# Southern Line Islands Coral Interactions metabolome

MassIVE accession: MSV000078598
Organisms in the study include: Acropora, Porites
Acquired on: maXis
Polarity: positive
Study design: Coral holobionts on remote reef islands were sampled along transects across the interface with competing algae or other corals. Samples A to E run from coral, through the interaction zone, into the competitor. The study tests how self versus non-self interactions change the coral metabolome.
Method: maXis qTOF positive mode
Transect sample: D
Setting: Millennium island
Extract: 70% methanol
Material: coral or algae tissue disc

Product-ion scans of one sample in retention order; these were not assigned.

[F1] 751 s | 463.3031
Mz 226.9507, abundance 15.3 | Mz 290.1613, abundance 12.4 | Mz 375.2863, abundance 15.5 | Mz 401.2734, abundance 13.3 | Mz 434.4982, abundance 13.5 | Mz 460.2426, abundance 12.6 | Mz 461.2726, abundance 28.4 | Mz 461.3276, abundance 27.9 | Mz 461.3566, abundance 15.9 | Mz 463.3031, abundance 100.0

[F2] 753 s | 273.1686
Mz 140.1186, abundance 25.3 | Mz 184.1138, abundance 20.0 | Mz 186.1177, abundance 26.5 | Mz 187.0992, abundance 24.1 | Mz 198.1391, abundance 29.4 | Mz 200.1163, abundance 22.9 | Mz 206.1212, abundance 18.8 | Mz 227.8872, abundance 26.5 | Mz 273.1671, abundance 100.0

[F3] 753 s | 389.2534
Mz 103.0201, abundance 5.3 | Mz 123.0445, abundance 6.1 | Mz 178.9890, abundance 9.6 | Mz 251.1301, abundance 5.3 | Mz 260.9355, abundance 5.9 | Mz 329.1693, abundance 9.7 | Mz 331.1444, abundance 7.6 | Mz 387.2349, abundance 8.8 | Mz 387.2870, abundance 7.8 | Mz 389.2521, abundance 100.0

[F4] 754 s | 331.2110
Mz 91.0594, abundance 11.3 | Mz 111.1135, abundance 11.1 | Mz 128.9535, abundance 12.9 | Mz 181.0412, abundance 16.6 | Mz 252.7585, abundance 11.6 | Mz 258.1856, abundance 11.9 | Mz 270.2719, abundance 14.2 | Mz 273.1708, abundance 11.3 | Mz 329.1638, abundance 13.2 | Mz 331.2071, abundance 100.0

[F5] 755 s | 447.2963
Mz 106.9510, abundance 7.5 | Mz 158.9611, abundance 6.7 | Mz 233.1587, abundance 5.7 | Mz 291.2248, abundance 7.3 | Mz 317.2044, abundance 8.6 | Mz 359.2569, abundance 6.8 | Mz 387.2737, abundance 6.1 | Mz 445.2797, abundance 17.5 | Mz 445.3369, abundance 19.1 | Mz 447.2915, abundance 100.0

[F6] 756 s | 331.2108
Mz 95.0856, abundance 14.0 | Mz 125.0196, abundance 8.3 | Mz 195.0995, abundance 9.5 | Mz 199.0659, abundance 8.3 | Mz 203.1103, abundance 10.7 | Mz 219.1258, abundance 9.1 | Mz 229.1129, abundance 8.5 | Mz 274.1498, abundance 8.9 | Mz 303.6949, abundance 10.7 | Mz 331.2071, abundance 100.0

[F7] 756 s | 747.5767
Mz 226.9537, abundance 24.7 | Mz 270.9741, abundance 19.9 | Mz 339.0038, abundance 15.4 | Mz 346.2520, abundance 15.7 | Mz 419.3411, abundance 18.6 | Mz 523.5986, abundance 18.3 | Mz 744.4457, abundance 19.4 | Mz 745.5622, abundance 35.9 | Mz 745.8281, abundance 27.1 | Mz 747.5769, abundance 100.0

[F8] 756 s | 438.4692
Mz 186.1813, abundance 30.7 | Mz 216.9217, abundance 19.8 | Mz 242.2659, abundance 10.4 | Mz 252.1321, abundance 12.9 | Mz 361.2005, abundance 11.8 | Mz 371.2097, abundance 10.7 | Mz 379.2017, abundance 12.0 | Mz 435.3222, abundance 12.9 | Mz 436.2646, abundance 12.1 | Mz 438.4643, abundance 100.0

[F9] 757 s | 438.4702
Mz 110.0587, abundance 57.4 | Mz 131.0117, abundance 69.2 | Mz 147.0719, abundance 61.7 | Mz 186.1854, abundance 100.0 | Mz 200.2051, abundance 60.6 | Mz 221.1093, abundance 55.3 | Mz 313.3334, abundance 62.8 | Mz 375.1875, abundance 59.6 | Mz 405.2419, abundance 59.6 | Mz 436.2521, abundance 69.2

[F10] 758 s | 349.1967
Mz 121.1009, abundance 93.5 | Mz 123.0404, abundance 75.5 | Mz 123.0823, abundance 75.5 | Mz 155.0682, abundance 73.8 | Mz 288.1930, abundance 80.3 | Mz 291.1502, abundance 73.8 | Mz 293.1288, abundance 90.2 | Mz 347.1736, abundance 100.0 | Mz 347.2028, abundance 75.5 | Mz 347.2601, abundance 91.8

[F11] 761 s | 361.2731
Mz 90.9805, abundance 43.9 | Mz 127.1147, abundance 43.0 | Mz 158.9627, abundance 100.0 | Mz 188.9844, abundance 50.5 | Mz 193.1202, abundance 47.7 | Mz 226.9477, abundance 87.8 | Mz 343.1983, abundance 47.7 | Mz 345.1348, abundance 46.7 | Mz 359.2016, abundance 58.9 | Mz 359.2461, abundance 89.7

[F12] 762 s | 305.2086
Mz 97.0647, abundance 100.0 | Mz 149.1295, abundance 87.3 | Mz 197.1209, abundance 90.9 | Mz 210.1156, abundance 76.4 | Mz 221.1152, abundance 81.8 | Mz 244.1026, abundance 89.1 | Mz 262.1140, abundance 94.5 | Mz 263.0848, abundance 70.9 | Mz 288.2629, abundance 67.3 | Mz 303.3130, abundance 89.1

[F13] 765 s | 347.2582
Mz 119.0863, abundance 45.6 | Mz 124.0877, abundance 49.5 | Mz 146.1042, abundance 47.6 | Mz 163.0687, abundance 48.5 | Mz 231.1468, abundance 42.7 | Mz 259.1542, abundance 44.7 | Mz 277.1758, abundance 49.5 | Mz 301.1396, abundance 43.7 | Mz 345.1949, abundance 100.0 | Mz 347.2553, abundance 62.2

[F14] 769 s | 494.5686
Mz 158.9662, abundance 11.8 | Mz 191.0727, abundance 7.8 | Mz 226.9513, abundance 39.3 | Mz 282.3232, abundance 7.3 | Mz 491.3029, abundance 13.0 | Mz 491.3395, abundance 12.3 | Mz 491.4119, abundance 8.0 | Mz 492.3977, abundance 7.6 | Mz 492.5634, abundance 8.7 | Mz 494.5624, abundance 100.0

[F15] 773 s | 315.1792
Mz 91.0594, abundance 80.4 | Mz 95.0837, abundance 68.7 | Mz 113.0541, abundance 70.6 | Mz 122.1499, abundance 100.0 | Mz 139.0499, abundance 88.3 | Mz 169.0845, abundance 74.6 | Mz 188.1200, abundance 74.6 | Mz 201.1014, abundance 70.6 | Mz 218.1840, abundance 78.5 | Mz 273.1686, abundance 66.7

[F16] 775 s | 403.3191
Mz 123.1175, abundance 28.1 | Mz 261.1392, abundance 39.2 | Mz 263.1210, abundance 29.1 | Mz 317.1211, abundance 30.7 | Mz 317.1990, abundance 30.2 | Mz 331.2057, abundance 33.9 | Mz 348.2584, abundance 42.3 | Mz 401.2390, abundance 28.6 | Mz 401.3003, abundance 42.8 | Mz 403.3173, abundance 100.0

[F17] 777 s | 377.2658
Mz 143.1027, abundance 23.1 | Mz 193.0837, abundance 39.3 | Mz 205.1192, abundance 26.9 | Mz 261.1378, abundance 26.3 | Mz 303.1769, abundance 23.7 | Mz 315.1909, abundance 25.3 | Mz 321.2444, abundance 30.1 | Mz 360.2654, abundance 28.0 | Mz 375.1840, abundance 26.9 | Mz 375.2365, abundance 100.0

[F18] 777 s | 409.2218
Mz 137.0547, abundance 49.0 | Mz 179.0671, abundance 34.9 | Mz 279.1671, abundance 49.7 | Mz 295.1559, abundance 47.0 | Mz 317.2508, abundance 34.2 | Mz 343.2163, abundance 36.2 | Mz 347.2251, abundance 42.9 | Mz 356.0843, abundance 33.5 | Mz 389.2619, abundance 32.9 | Mz 407.2276, abundance 100.0

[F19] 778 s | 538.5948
Mz 137.0585, abundance 14.4 | Mz 179.0661, abundance 20.3 | Mz 254.2808, abundance 22.2 | Mz 270.3110, abundance 14.0 | Mz 282.3183, abundance 15.7 | Mz 284.2896, abundance 25.8 | Mz 286.3281, abundance 15.5 | Mz 536.5793, abundance 79.5 | Mz 536.6122, abundance 57.3 | Mz 538.5905, abundance 100.0

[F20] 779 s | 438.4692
Mz 113.0942, abundance 18.7 | Mz 172.1677, abundance 32.8 | Mz 186.1831, abundance 100.0 | Mz 187.1884, abundance 28.5 | Mz 214.2135, abundance 44.7 | Mz 327.1910, abundance 20.4 | Mz 349.2119, abundance 18.7 | Mz 352.2236, abundance 18.7 | Mz 436.2534, abundance 27.1 | Mz 436.3134, abundance 20.8

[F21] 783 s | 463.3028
Mz 178.0976, abundance 13.0 | Mz 193.0843, abundance 13.4 | Mz 291.1106, abundance 13.2 | Mz 293.1653, abundance 13.2 | Mz 335.1815, abundance 14.9 | Mz 375.2491, abundance 15.3 | Mz 461.2669, abundance 23.4 | Mz 461.3353, abundance 15.5 | Mz 461.3661, abundance 16.9 | Mz 463.3029, abundance 100.0

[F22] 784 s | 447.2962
Mz 106.9506, abundance 7.3 | Mz 158.9649, abundance 10.7 | Mz 235.1232, abundance 7.8 | Mz 319.1889, abundance 6.2 | Mz 321.2047, abundance 6.6 | Mz 445.2359, abundance 6.3 | Mz 445.2729, abundance 7.3 | Mz 445.3378, abundance 8.2 | Mz 445.3628, abundance 19.5 | Mz 447.2928, abundance 100.0

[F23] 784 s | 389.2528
Mz 184.9839, abundance 8.0 | Mz 193.0807, abundance 7.3 | Mz 271.9477, abundance 7.6 | Mz 273.1503, abundance 7.5 | Mz 287.1476, abundance 8.5 | Mz 289.2086, abundance 7.0 | Mz 323.1446, abundance 7.3 | Mz 387.1901, abundance 9.3 | Mz 387.2339, abundance 14.8 | Mz 389.2491, abundance 100.0

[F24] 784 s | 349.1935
Mz 111.0469, abundance 51.1 | Mz 165.0872, abundance 49.0 | Mz 193.0862, abundance 53.1 | Mz 207.1736, abundance 46.9 | Mz 235.1272, abundance 65.7 | Mz 253.1838, abundance 59.4 | Mz 261.1406, abundance 47.9 | Mz 275.1606, abundance 56.3 | Mz 347.1544, abundance 92.7 | Mz 347.2192, abundance 100.0

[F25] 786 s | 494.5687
Mz 158.9628, abundance 22.0 | Mz 226.9505, abundance 54.0 | Mz 293.0874, abundance 12.8 | Mz 362.9272, abundance 12.1 | Mz 427.3088, abundance 12.0 | Mz 491.3303, abundance 18.7 | Mz 492.3109, abundance 12.9 | Mz 492.3310, abundance 12.0 | Mz 492.4126, abundance 10.2 | Mz 494.5655, abundance 100.0

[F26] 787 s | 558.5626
Mz 158.9624, abundance 100.0 | Mz 193.0822, abundance 62.1 | Mz 195.0995, abundance 38.7 | Mz 216.9200, abundance 78.1 | Mz 217.0813, abundance 52.5 | Mz 218.9202, abundance 59.1 | Mz 226.9506, abundance 87.6 | Mz 230.9255, abundance 40.1 | Mz 490.2153, abundance 39.4 | Mz 495.2850, abundance 38.7

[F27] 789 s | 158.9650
Mz 60.9707, abundance 6.5 | Mz 111.0903, abundance 35.9 | Mz 119.0593, abundance 51.1 | Mz 131.0639, abundance 40.2 | Mz 144.0795, abundance 21.7 | Mz 145.0749, abundance 50.0 | Mz 146.0801, abundance 100.0

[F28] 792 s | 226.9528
Mz 90.9748, abundance 77.4 | Mz 123.0878, abundance 54.8 | Mz 150.9727, abundance 40.9 | Mz 156.9614, abundance 45.2 | Mz 172.9932, abundance 53.8 | Mz 194.8696, abundance 49.5 | Mz 210.1272, abundance 46.2 | Mz 213.1065, abundance 37.6 | Mz 215.0355, abundance 100.0 | Mz 225.1378, abundance 47.3

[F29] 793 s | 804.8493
Mz 226.9531, abundance 100.0 | Mz 242.9280, abundance 64.5 | Mz 265.1713, abundance 43.6 | Mz 362.9221, abundance 57.3 | Mz 362.9728, abundance 41.1 | Mz 363.3369, abundance 42.7 | Mz 378.8839, abundance 40.3 | Mz 430.9130, abundance 58.1 | Mz 461.2485, abundance 37.9 | Mz 734.3597, abundance 41.1

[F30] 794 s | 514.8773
Mz 106.9488, abundance 49.5 | Mz 107.0876, abundance 53.6 | Mz 123.0434, abundance 55.7 | Mz 153.0558, abundance 56.7 | Mz 174.9393, abundance 96.9 | Mz 199.9277, abundance 56.7 | Mz 230.9259, abundance 55.7 | Mz 249.1470, abundance 50.5 | Mz 257.1619, abundance 53.6 | Mz 513.3146, abundance 100.0

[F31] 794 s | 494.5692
Mz 144.0807, abundance 14.6 | Mz 208.0862, abundance 10.9 | Mz 220.9316, abundance 33.8 | Mz 226.9505, abundance 33.4 | Mz 249.1439, abundance 11.3 | Mz 288.9215, abundance 100.0 | Mz 288.9861, abundance 14.1 | Mz 363.8087, abundance 13.1 | Mz 442.5423, abundance 14.3 | Mz 494.5644, abundance 35.5

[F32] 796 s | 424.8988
Mz 158.9694, abundance 35.8 | Mz 214.9140, abundance 68.6 | Mz 220.9364, abundance 83.2 | Mz 232.9246, abundance 47.4 | Mz 250.9382, abundance 100.0 | Mz 260.8996, abundance 38.7 | Mz 301.1769, abundance 43.1 | Mz 350.9012, abundance 38.0 | Mz 368.8918, abundance 37.2 | Mz 382.9027, abundance 41.6

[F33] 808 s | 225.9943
Mz 98.9420, abundance 50.0 | Mz 109.1029, abundance 39.2 | Mz 112.9299, abundance 38.3 | Mz 118.9413, abundance 55.0 | Mz 138.9648, abundance 45.8 | Mz 171.1064, abundance 43.3 | Mz 174.9915, abundance 100.0 | Mz 184.9689, abundance 50.0 | Mz 192.9398, abundance 50.0 | Mz 199.8682, abundance 42.5

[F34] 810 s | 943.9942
Mz 135.0662, abundance 33.6 | Mz 136.0557, abundance 47.3 | Mz 145.1046, abundance 36.4 | Mz 462.1603, abundance 46.4 | Mz 473.3738, abundance 32.7 | Mz 731.1824, abundance 33.6 | Mz 804.5759, abundance 38.2 | Mz 807.2654, abundance 34.5 | Mz 841.8117, abundance 36.4 | Mz 943.9902, abundance 100.0

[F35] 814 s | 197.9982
Mz 122.9474, abundance 45.0 | Mz 133.0614, abundance 35.1 | Mz 136.0512, abundance 40.5 | Mz 138.9633, abundance 80.2 | Mz 156.9710, abundance 100.0 | Mz 157.9572, abundance 70.2 | Mz 158.9711, abundance 42.7 | Mz 166.9493, abundance 34.4 | Mz 174.9803, abundance 74.0 | Mz 176.9793, abundance 62.6

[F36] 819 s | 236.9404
Mz 137.9637, abundance 41.9 | Mz 154.0146, abundance 39.5 | Mz 154.9331, abundance 37.9 | Mz 172.9530, abundance 41.1 | Mz 180.9830, abundance 41.9 | Mz 183.9144, abundance 100.0 | Mz 184.9648, abundance 60.5 | Mz 188.0253, abundance 37.9 | Mz 193.9067, abundance 39.5 | Mz 234.9553, abundance 62.1

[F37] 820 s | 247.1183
Mz 108.0533, abundance 33.3 | Mz 111.0782, abundance 31.2 | Mz 135.0505, abundance 100.0 | Mz 145.9160, abundance 39.0 | Mz 145.9785, abundance 29.8 | Mz 165.9246, abundance 32.6 | Mz 167.9176, abundance 57.5 | Mz 177.8638, abundance 32.6 | Mz 202.9836, abundance 37.6 | Mz 203.9233, abundance 31.9

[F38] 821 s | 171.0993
Mz 101.9296, abundance 13.3 | Mz 122.9457, abundance 46.7 | Mz 133.9788, abundance 64.5 | Mz 139.8636, abundance 42.2 | Mz 152.9528, abundance 100.0 | Mz 154.9000, abundance 43.3

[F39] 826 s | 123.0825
Mz 104.0100, abundance 32.2 | Mz 106.0722, abundance 100.0 | Mz 107.0749, abundance 44.4 | Mz 121.0903, abundance 54.4

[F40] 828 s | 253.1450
Mz 123.1201, abundance 40.0 | Mz 124.9977, abundance 31.8 | Mz 134.9434, abundance 43.6 | Mz 154.9265, abundance 40.0 | Mz 167.9207, abundance 40.9 | Mz 169.9116, abundance 41.8 | Mz 199.9267, abundance 38.2 | Mz 200.9298, abundance 100.0 | Mz 216.9388, abundance 41.8 | Mz 234.9547, abundance 32.7

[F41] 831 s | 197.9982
Mz 106.9926, abundance 37.5 | Mz 117.9312, abundance 65.6 | Mz 120.9551, abundance 100.0 | Mz 128.9541, abundance 38.3 | Mz 140.9581, abundance 39.8 | Mz 150.9524, abundance 60.9 | Mz 156.9665, abundance 64.1 | Mz 174.9761, abundance 69.5 | Mz 175.9816, abundance 61.7 | Mz 194.9917, abundance 39.1

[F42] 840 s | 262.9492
Mz 123.0826, abundance 40.2 | Mz 154.9050, abundance 38.2 | Mz 154.9313, abundance 100.0 | Mz 164.9235, abundance 48.0 | Mz 188.9515, abundance 45.1 | Mz 212.9424, abundance 51.0 | Mz 223.9523, abundance 39.2 | Mz 226.9348, abundance 40.2 | Mz 246.9391, abundance 83.3 | Mz 261.1241, abundance 45.1
